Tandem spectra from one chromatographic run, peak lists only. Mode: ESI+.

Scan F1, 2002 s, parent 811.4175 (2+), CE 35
Peak m/z,Relative
666.032,14
680.074,54
681.022,10
722.637,12
736.603,100
737.539,14
788.127,22
793.324,5
794.100,6
801.780,7
1065.496,8
1164.512,15
1165.562,11
1221.584,7

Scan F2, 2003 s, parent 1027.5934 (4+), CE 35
Peak m/z,Relative
683.210,29
684.281,47
692.120,29
693.129,52
831.783,17
833.369,13
842.373,12
850.090,19
851.239,85
859.151,21
860.132,100
954.045,14
1009.158,16
1120.318,16

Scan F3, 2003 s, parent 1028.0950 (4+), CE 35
Peak m/z,Relative
683.244,25
684.332,32
693.099,38
834.121,38
851.277,80
852.201,28
860.149,100
861.146,49
900.276,29
950.838,25
1104.605,39
1135.065,29
1163.406,37
1256.459,31

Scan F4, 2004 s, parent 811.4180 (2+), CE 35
Peak m/z,Relative
666.039,15
680.066,50
681.031,10
722.603,13
736.568,100
737.524,21
788.159,22
789.106,5
793.771,5
801.675,7
1065.557,10
1164.524,16
1165.514,9
1221.574,5

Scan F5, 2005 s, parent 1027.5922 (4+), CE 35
Peak m/z,Relative
683.136,13
684.246,24
692.291,16
693.159,34
833.177,9
834.254,12
842.366,8
850.196,20
851.274,67
859.177,20
860.179,100
964.595,8
1009.217,22
1256.841,17

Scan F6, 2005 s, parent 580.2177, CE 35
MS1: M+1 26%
Peak m/z,Relative
337.130,7
367.212,2
381.118,100
547.199,3
548.130,4

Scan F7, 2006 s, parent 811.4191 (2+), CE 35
Peak m/z,Relative
666.044,24
680.102,75
681.009,19
722.649,20
727.680,8
736.405,100
737.166,100
787.839,13
788.621,19
793.211,12
1065.449,12
1164.568,26
1165.540,18
1221.544,10

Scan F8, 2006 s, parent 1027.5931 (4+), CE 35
Peak m/z,Relative
342.192,17
682.937,13
684.090,31
693.236,81
834.272,19
842.233,11
850.370,35
851.362,100
859.622,56
860.282,92
994.000,15
1007.451,12
1009.334,22
1099.091,13

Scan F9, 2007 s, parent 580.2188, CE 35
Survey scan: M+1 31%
Peak m/z,Relative
337.112,7
381.119,100
547.075,2
548.045,5

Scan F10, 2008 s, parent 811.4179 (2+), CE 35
Peak m/z,Relative
666.046,13
680.074,51
680.988,10
722.734,14
736.595,100
737.479,22
787.867,11
788.559,13
793.228,7
801.955,7
1065.476,7
1164.506,17
1165.549,11
1221.634,7

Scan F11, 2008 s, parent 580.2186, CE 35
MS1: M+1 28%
Peak m/z,Relative
337.134,8
367.178,2
381.122,100
547.150,2
548.178,4

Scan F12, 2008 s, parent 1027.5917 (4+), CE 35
Peak m/z,Relative
342.147,19
683.825,18
692.298,25
693.264,25
851.070,100
860.037,67
937.713,11
981.805,16
993.393,14
997.510,39
1009.353,23
1010.833,28
1257.193,14
1434.522,11

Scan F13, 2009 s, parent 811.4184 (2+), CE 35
Peak m/z,Relative
666.123,12
679.845,20
680.577,29
722.627,10
736.584,100
737.382,14
788.107,14
789.032,5
793.573,6
801.753,6
1065.517,6
1164.515,14
1165.515,8
1221.523,5

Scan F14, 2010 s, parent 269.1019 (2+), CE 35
Peak m/z,Relative
181.094,100
209.099,14
241.105,6

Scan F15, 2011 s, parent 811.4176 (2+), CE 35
Peak m/z,Relative
665.826,9
666.608,7
680.105,55
681.074,8
722.632,15
736.559,100
737.504,22
788.114,20
793.175,7
801.665,7
1065.539,6
1164.527,17
1165.553,10
1221.598,7

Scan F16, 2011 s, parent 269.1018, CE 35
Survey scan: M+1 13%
Peak m/z,Relative
181.086,100
209.144,11
241.112,6

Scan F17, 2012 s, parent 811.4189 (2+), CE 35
Peak m/z,Relative
666.061,20
680.073,91
681.037,20
722.639,23
736.301,100
736.940,83
737.576,33
788.093,32
793.300,12
794.081,11
801.729,14
1065.649,12
1164.496,32
1165.537,19

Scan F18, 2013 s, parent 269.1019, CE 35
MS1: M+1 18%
Peak m/z,Relative
181.125,100
209.104,13
241.140,6

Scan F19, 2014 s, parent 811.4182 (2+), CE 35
Peak m/z,Relative
666.028,11
679.860,32
680.547,22
722.635,12
736.579,100
737.496,19
788.080,23
789.047,5
793.118,6
801.714,8
1065.483,6
1164.506,16
1165.549,11
1221.597,6

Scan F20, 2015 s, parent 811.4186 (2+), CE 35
Peak m/z,Relative
665.762,8
666.635,9
680.079,49
680.972,10
723.096,8
736.571,100
737.522,16
787.885,11
788.575,12
793.284,8
1065.459,8
1164.477,17
1165.518,10
1221.560,8

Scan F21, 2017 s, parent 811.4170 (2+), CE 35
Peak m/z,Relative
665.775,8
666.613,7
679.903,29
680.594,23
722.689,12
736.608,100
737.497,18
788.056,19
793.606,6
801.689,7
1065.481,6
1164.542,16
1165.505,10
1221.587,6

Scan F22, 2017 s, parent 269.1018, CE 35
Peak m/z,Relative
181.123,100
209.091,13
237.061,2
240.993,5

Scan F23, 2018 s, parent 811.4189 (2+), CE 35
Peak m/z,Relative
666.131,13
680.097,49
681.075,10
722.674,12
736.616,100
737.478,22
787.871,9
788.555,11
793.238,7
1065.498,9
1164.531,15
1165.601,10
1221.640,6
1222.546,5

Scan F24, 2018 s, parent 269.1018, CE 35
Peak m/z,Relative
181.091,100
209.049,13
237.048,3
241.028,7

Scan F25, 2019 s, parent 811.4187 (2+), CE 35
Peak m/z,Relative
665.837,7
666.613,8
680.052,46
680.975,8
722.657,14
736.568,100
737.499,18
787.849,10
788.532,11
793.223,6
801.773,7
1065.497,8
1164.549,16
1165.530,10

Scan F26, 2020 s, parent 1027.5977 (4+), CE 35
Peak m/z,Relative
547.748,14
623.325,13
684.201,21
692.912,24
851.314,43
852.202,19
859.289,21
860.265,100
976.675,17
1009.313,37
1011.123,33
1206.733,13
1249.015,20
1257.081,23

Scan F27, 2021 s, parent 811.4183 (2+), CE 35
Peak m/z,Relative
666.078,11
680.079,46
681.121,8
722.679,15
736.630,100
737.552,16
787.832,9
788.645,11
793.178,7
801.705,6
1065.462,7
1164.568,15
1165.557,10
1222.618,5

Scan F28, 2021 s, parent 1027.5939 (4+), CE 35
Peak m/z,Relative
518.225,23
692.797,18
851.434,38
860.132,24
981.608,17
988.536,15
993.250,100
997.678,99
1006.323,55
1009.553,21
1010.893,74
1011.717,22
1049.457,22
1261.738,16

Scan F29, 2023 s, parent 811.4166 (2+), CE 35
Peak m/z,Relative
666.092,14
680.092,47
680.960,11
722.637,12
736.610,100
737.534,14
788.096,19
788.997,7
793.184,7
1065.473,6
1164.526,16
1165.562,9
1221.611,5
1222.600,4

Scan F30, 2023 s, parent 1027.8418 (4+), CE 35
Peak m/z,Relative
658.181,35
667.030,43
692.133,21
693.216,18
834.040,20
851.331,37
859.183,44
860.284,100
981.856,35
997.503,50
1011.114,71
1061.629,23
1206.632,20
1259.660,29

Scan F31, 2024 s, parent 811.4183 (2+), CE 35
Peak m/z,Relative
666.016,11
680.091,51
681.035,10
722.617,12
736.597,100
737.507,21
787.854,9
788.591,14
793.131,7
794.082,6
1065.444,7
1164.588,17
1165.550,10
1221.619,7

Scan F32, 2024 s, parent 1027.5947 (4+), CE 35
Peak m/z,Relative
684.281,28
691.862,23
834.016,20
847.916,20
851.347,61
859.856,100
861.217,18
869.944,21
977.526,17
985.340,26
991.899,30
997.731,19
998.896,44
1229.192,33

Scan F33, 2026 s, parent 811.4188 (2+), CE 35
Peak m/z,Relative
665.867,16
666.528,13
680.102,80
681.110,14
722.697,22
736.304,100
736.907,85
737.555,29
788.126,34
793.535,12
801.809,11
1065.501,12
1164.449,26
1165.486,16

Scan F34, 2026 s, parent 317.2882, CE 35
Peak m/z,Relative
212.235,13
250.290,9
262.325,6
280.243,30
281.309,30
298.289,100
299.287,92

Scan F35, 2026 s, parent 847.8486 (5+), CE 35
Peak m/z,Relative
737.043,5
765.572,13
798.964,3
803.547,4
804.451,3
808.091,57
809.180,7
827.218,3
878.649,4
1005.434,3
1009.887,100
1010.793,5
1021.183,4
1097.498,4

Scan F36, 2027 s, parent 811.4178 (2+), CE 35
Peak m/z,Relative
666.130,12
679.813,31
680.558,36
722.655,12
736.563,100
737.476,17
788.139,20
793.609,8
801.652,6
1065.527,8
1164.492,16
1165.520,12
1221.572,7
1222.608,5

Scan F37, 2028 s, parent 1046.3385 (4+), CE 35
Peak m/z,Relative
727.282,19
737.593,24
786.678,19
834.702,44
846.687,59
975.616,29
1007.862,33
1121.275,27
1149.651,27
1171.766,27
1284.306,57
1322.625,36
1328.741,100
1404.591,26

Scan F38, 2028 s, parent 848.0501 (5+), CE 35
Peak m/z,Relative
736.970,3
758.469,3
765.334,5
766.048,3
804.413,3
808.218,54
822.206,3
827.430,3
878.833,3
902.907,4
964.675,3
1005.301,4
1010.001,100
1021.264,3

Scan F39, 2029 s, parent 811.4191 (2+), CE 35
Peak m/z,Relative
666.086,11
680.088,48
681.084,6
722.620,12
736.602,100
737.551,12
787.841,12
788.455,8
793.158,6
801.914,7
1065.470,7
1164.522,16
1165.523,10
1221.553,8

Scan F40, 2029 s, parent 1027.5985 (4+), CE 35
Peak m/z,Relative
493.260,45
798.466,62
852.340,47
860.198,85
950.627,57
957.299,98
998.315,48
1011.147,65
1134.627,48
1146.522,54
1180.950,63
1206.568,100
1257.188,44
1354.108,46

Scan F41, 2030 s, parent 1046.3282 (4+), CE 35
Peak m/z,Relative
522.520,61
833.509,39
864.319,56
882.969,36
946.149,52
964.124,99
990.081,44
1001.287,100
1027.278,87
1048.569,44
1204.441,64
1205.551,51
1245.877,42
1298.607,31

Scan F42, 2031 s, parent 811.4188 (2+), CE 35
Peak m/z,Relative
666.057,11
680.066,48
681.028,12
722.691,12
736.596,100
737.485,20
788.240,20
793.199,7
794.036,7
801.602,6
1065.511,7
1164.550,18
1165.562,11
1221.588,7

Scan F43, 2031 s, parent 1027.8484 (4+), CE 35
Peak m/z,Relative
636.979,34
673.230,27
733.246,29
749.832,30
851.278,50
859.842,100
948.370,40
997.779,74
1011.081,61
1011.716,41
1172.463,42
1256.943,67
1382.348,28
1412.412,36

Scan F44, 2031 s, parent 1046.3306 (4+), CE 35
Peak m/z,Relative
486.671,39
718.819,38
722.835,41
762.186,74
883.004,44
992.408,100
996.405,76
1024.613,90
1163.226,49
1248.339,40
1256.447,62
1257.628,35
1327.753,69
1384.367,53

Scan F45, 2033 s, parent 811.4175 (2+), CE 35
Peak m/z,Relative
666.046,9
679.780,26
680.549,31
722.644,13
736.578,100
737.562,12
788.159,18
793.494,5
801.696,6
1065.437,8
1066.435,5
1164.545,15
1165.553,11
1221.564,6

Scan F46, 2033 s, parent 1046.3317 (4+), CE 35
Peak m/z,Relative
872.005,26
878.711,27
992.312,81
996.541,100
1014.604,34
1020.968,64
1021.600,49
1128.622,36
1170.661,34
1177.365,31
1220.831,24
1256.127,34
1322.676,22
1329.291,31

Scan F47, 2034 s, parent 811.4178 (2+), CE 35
Peak m/z,Relative
665.804,8
666.513,8
680.070,46
681.043,8
722.618,11
736.600,100
737.582,20
787.861,10
788.482,9
793.215,7
1065.515,8
1164.516,17
1165.540,11
1221.542,6

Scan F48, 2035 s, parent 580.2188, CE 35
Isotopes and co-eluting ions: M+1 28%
Peak m/z,Relative
177.063,19
340.136,3
355.265,4
367.273,8
387.083,3
398.242,7
404.112,100
547.377,15
548.206,79
550.290,10
562.083,5
563.184,3
563.929,3
570.486,8

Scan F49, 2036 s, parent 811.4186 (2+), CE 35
Peak m/z,Relative
666.038,16
680.080,44
681.035,10
722.597,11
736.617,100
737.467,17
788.055,22
793.294,8
801.685,4
994.503,4
1065.469,8
1164.543,17
1165.511,9
1221.577,6

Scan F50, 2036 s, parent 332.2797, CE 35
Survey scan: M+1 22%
Peak m/z,Relative
212.242,4
278.216,2
279.167,3
296.082,5
314.281,100

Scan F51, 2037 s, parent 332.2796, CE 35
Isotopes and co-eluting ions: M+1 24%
Peak m/z,Relative
279.314,4
296.264,6
314.225,100

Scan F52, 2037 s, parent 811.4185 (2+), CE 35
Peak m/z,Relative
665.869,9
666.532,6
680.077,44
681.019,8
722.663,12
736.582,100
737.545,15
788.105,19
793.253,7
801.680,8
1065.536,8
1164.490,17
1165.536,11
1221.542,6

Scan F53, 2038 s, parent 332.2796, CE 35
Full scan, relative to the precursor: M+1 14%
Peak m/z,Relative
279.266,6
296.202,5
314.179,100

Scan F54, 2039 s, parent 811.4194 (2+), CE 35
Peak m/z,Relative
666.100,18
679.854,43
680.563,41
722.662,21
736.336,100
737.043,81
788.160,30
789.083,8
793.580,9
801.707,10
1065.521,13
1164.527,28
1165.561,17
1221.605,8

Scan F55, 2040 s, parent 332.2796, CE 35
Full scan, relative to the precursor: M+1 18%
Peak m/z,Relative
279.191,7
296.051,7
314.246,100

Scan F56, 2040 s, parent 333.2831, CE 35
Peak m/z,Relative
280.239,9
287.288,8
297.361,4
315.308,100
318.062,5
329.944,2

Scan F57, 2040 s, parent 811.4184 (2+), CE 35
Peak m/z,Relative
666.053,14
680.117,51
681.053,7
722.678,13
727.680,5
736.578,100
737.450,16
788.118,20
793.623,7
801.711,6
1065.494,8
1164.537,18
1165.543,9
1221.620,7

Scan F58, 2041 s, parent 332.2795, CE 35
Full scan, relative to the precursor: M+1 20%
Peak m/z,Relative
279.273,6
296.345,5
314.232,100

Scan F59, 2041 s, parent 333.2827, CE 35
Peak m/z,Relative
223.122,3
250.103,4
273.254,3
287.154,17
291.766,4
297.369,7
314.328,7
315.269,100
318.338,4

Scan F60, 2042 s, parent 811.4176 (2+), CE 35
Peak m/z,Relative
666.133,27
680.081,80
681.018,17
722.665,22
736.288,100
737.028,91
788.141,31
793.516,10
801.791,15
1065.490,14
1066.584,8
1164.531,31
1165.564,21
1221.643,10

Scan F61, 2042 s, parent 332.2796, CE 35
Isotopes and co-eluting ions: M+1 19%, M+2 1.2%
Peak m/z,Relative
279.271,6
296.062,7
314.191,100

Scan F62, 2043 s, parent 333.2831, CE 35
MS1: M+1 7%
Peak m/z,Relative
223.195,5
250.282,5
280.280,15
287.182,19
292.117,3
297.140,24
304.853,5
314.745,100
317.948,3

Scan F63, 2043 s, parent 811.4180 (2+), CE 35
Peak m/z,Relative
666.087,17
679.788,45
680.617,56
722.573,20
736.280,100
736.900,75
737.502,32
788.134,26
793.686,11
801.752,14
1065.519,13
1164.529,29
1165.561,19
1221.605,12

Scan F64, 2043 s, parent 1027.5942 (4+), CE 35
Peak m/z,Relative
351.145,21
535.406,13
666.035,16
667.292,16
684.333,33
693.098,44
833.069,22
834.131,91
850.013,28
851.269,85
859.497,33
860.165,100
998.018,22
1009.297,42

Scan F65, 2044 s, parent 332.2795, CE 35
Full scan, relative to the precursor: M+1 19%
Peak m/z,Relative
279.327,5
296.117,7
314.238,100

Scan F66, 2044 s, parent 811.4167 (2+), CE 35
Peak m/z,Relative
666.077,12
680.076,50
681.000,11
722.594,10
736.617,100
737.586,15
788.105,18
793.260,7
802.079,5
1065.482,7
1164.520,16
1165.493,9
1221.557,8
1222.598,5

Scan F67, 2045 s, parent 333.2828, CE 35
Peak m/z,Relative
223.074,4
250.211,11
264.757,2
280.169,3
287.210,23
288.984,2
291.887,3
296.835,6
307.849,5
315.232,100
318.001,7
325.327,3
329.064,3

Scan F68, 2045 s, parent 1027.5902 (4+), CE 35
Peak m/z,Relative
509.531,25
536.019,20
641.298,18
684.408,19
692.258,39
693.165,25
833.674,19
834.332,44
850.204,30
851.417,95
858.803,30
859.997,100
864.684,21
982.038,22

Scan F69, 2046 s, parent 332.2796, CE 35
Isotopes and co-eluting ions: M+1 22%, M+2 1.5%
Peak m/z,Relative
279.318,5
296.144,7
314.232,100

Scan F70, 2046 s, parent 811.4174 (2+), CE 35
Peak m/z,Relative
666.002,13
680.058,53
681.076,14
722.617,12
736.587,100
737.505,24
788.109,19
793.600,7
801.703,5
1065.452,6
1066.511,5
1164.556,15
1165.517,11
1221.526,8

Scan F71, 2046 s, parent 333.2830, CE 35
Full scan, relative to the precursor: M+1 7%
Peak m/z,Relative
228.951,3
276.215,3
283.268,3
287.226,29
289.124,3
297.253,13
303.346,3
305.175,3
307.962,3
314.092,3
315.203,100
317.167,8
318.044,6
328.921,2

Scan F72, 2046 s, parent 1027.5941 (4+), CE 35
Peak m/z,Relative
325.107,13
509.561,13
684.295,21
692.252,23
693.333,21
834.361,41
851.144,100
852.230,12
859.066,30
860.040,91
891.828,12
997.863,23
1134.592,22
1257.017,24

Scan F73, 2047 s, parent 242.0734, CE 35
Peak m/z,Relative
97.109,8
140.911,9
143.890,10
149.155,8
171.934,8
182.156,14
196.070,13
201.028,54
204.045,35
206.075,19
214.139,14
224.150,100
225.051,11
234.251,18

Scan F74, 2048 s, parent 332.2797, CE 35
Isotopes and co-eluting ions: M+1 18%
Peak m/z,Relative
279.191,4
296.073,6
314.218,100

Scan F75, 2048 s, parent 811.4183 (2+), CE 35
Peak m/z,Relative
666.027,21
680.077,92
681.077,16
722.393,10
723.091,14
736.325,92
737.038,100
788.158,28
793.117,12
801.766,11
1065.509,11
1164.532,28
1165.556,18
1221.591,11

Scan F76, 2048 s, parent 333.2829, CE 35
Peak m/z,Relative
250.038,18
252.243,8
287.282,75
289.172,14
291.033,9
296.836,6
314.247,11
315.294,100
317.072,19
318.082,47
319.065,11
324.092,23
329.103,10
330.976,8

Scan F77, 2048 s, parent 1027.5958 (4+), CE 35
Peak m/z,Relative
351.061,12
352.151,12
509.207,24
510.103,41
535.077,26
536.138,19
834.106,16
850.242,30
851.210,100
859.292,13
860.208,90
1007.347,20
1134.603,16
1155.315,14

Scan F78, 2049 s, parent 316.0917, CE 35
Peak m/z,Relative
242.263,76
250.222,5
251.233,2
262.304,3
280.229,57
297.268,32
298.286,100

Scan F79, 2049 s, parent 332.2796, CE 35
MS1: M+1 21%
Peak m/z,Relative
279.262,3
296.193,6
314.215,100

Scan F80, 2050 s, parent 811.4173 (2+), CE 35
Peak m/z,Relative
666.096,13
679.838,31
680.457,20
681.185,9
722.653,13
736.624,100
737.480,21
788.160,20
793.577,8
801.661,7
1065.467,8
1164.570,16
1165.566,11
1221.580,7

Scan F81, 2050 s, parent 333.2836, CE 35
Peak m/z,Relative
250.061,2
258.241,3
269.306,4
287.162,18
315.207,100
317.975,3

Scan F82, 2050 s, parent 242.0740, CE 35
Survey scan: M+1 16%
Peak m/z,Relative
88.095,25
171.069,16
178.042,18
196.027,21
197.959,21
200.228,15
201.170,94
204.147,44
206.001,48
207.125,20
212.197,18
224.260,100
228.977,18
234.853,16

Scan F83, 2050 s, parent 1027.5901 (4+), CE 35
Peak m/z,Relative
342.205,8
509.202,19
510.256,11
536.356,10
667.092,11
684.064,19
833.957,20
850.265,16
851.374,44
858.817,10
859.946,100
998.137,8
1008.902,17
1199.442,11

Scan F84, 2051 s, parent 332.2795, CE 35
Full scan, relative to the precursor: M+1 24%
Peak m/z,Relative
268.304,2
296.188,7
314.192,100

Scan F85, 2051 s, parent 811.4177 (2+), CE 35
Peak m/z,Relative
665.802,10
666.507,13
680.066,82
681.064,14
722.667,24
736.310,93
737.063,100
788.114,29
793.348,10
1065.417,11
1164.535,28
1165.572,18
1221.580,10
1222.542,10

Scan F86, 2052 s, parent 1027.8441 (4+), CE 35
Peak m/z,Relative
325.210,26
509.204,34
510.311,53
535.184,43
851.185,68
852.272,42
860.085,100
892.224,25
900.188,29
950.647,33
1007.411,27
1163.536,55
1203.407,25
1256.524,47

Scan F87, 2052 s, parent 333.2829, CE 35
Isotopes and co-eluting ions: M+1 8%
Peak m/z,Relative
223.110,2
250.201,5
269.322,5
287.151,15
297.200,13
315.193,100
317.980,3

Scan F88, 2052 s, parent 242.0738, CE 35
Peak m/z,Relative
81.082,20
95.133,31
102.005,51
142.078,25
167.907,37
197.218,18
200.050,27
201.097,52
203.992,34
206.056,25
211.058,16
214.074,45
224.239,100
234.004,79

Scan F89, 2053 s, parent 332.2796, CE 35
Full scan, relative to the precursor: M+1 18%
Peak m/z,Relative
268.279,2
296.327,7
314.255,100

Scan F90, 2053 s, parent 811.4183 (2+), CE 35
Peak m/z,Relative
666.150,20
680.119,67
681.034,20
722.677,17
727.884,10
736.342,75
737.041,100
737.966,8
788.101,25
801.843,11
1065.619,11
1164.541,19
1165.562,17
1221.587,9

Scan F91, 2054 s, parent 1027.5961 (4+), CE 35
Peak m/z,Relative
509.259,26
510.267,12
684.390,37
693.191,14
834.226,19
851.342,59
859.387,39
860.316,100
928.650,9
966.145,14
969.195,16
997.834,40
1009.504,13
1256.644,17

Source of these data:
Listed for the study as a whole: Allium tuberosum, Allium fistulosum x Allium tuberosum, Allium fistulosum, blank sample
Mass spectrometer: LTQ-FT (Thermo Fisher Scientific)
Sample: cultivar: Nakamidori; organism: Allium fistulosum x Allium tuberosum; tissue: leaf
Data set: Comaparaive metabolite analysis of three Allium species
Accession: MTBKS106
